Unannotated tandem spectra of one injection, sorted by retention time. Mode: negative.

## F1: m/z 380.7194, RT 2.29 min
strong, 20-100%: [126.905]
medium, 5-20%: [380.715]

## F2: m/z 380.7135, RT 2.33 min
strong, 20-100%: [126.905]
medium, 5-20%: [380.715]

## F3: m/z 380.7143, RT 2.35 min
strong, 20-100%: [126.905]
medium, 5-20%: [380.714]

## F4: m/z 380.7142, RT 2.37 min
strong, 20-100%: [126.905]
medium, 5-20%: [380.715]

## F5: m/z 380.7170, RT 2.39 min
strong, 20-100%: [126.905]
medium, 5-20%: [380.714]

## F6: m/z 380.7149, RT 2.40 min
strong, 20-100%: [126.905]
medium, 5-20%: [380.714]

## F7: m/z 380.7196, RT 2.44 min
strong, 20-100%: [126.905]
medium, 5-20%: [380.715]

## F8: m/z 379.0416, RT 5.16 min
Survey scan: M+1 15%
strong, 20-100%: [126.905]

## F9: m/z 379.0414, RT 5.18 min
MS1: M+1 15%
strong, 20-100%: [126.905]

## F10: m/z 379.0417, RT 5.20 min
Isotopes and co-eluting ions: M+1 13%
strong, 20-100%: [126.905]

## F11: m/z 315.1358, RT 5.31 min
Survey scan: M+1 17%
strong, 20-100%: [241.098]

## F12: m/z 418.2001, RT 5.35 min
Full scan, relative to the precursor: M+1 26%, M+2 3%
strong, 20-100%: [126.905, 163.087, 190.097, 252.090, 305.089, 310.878, 323.100, 337.115, 338.120, 418.195]

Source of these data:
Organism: Asparagopsis taxiformis
Mass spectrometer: Bruker timsTOF
Sampling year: 2022
Material: gametophyte thalli
Time: Fall
Run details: temp: 26; site: Bat galim; sample source: sample
Study: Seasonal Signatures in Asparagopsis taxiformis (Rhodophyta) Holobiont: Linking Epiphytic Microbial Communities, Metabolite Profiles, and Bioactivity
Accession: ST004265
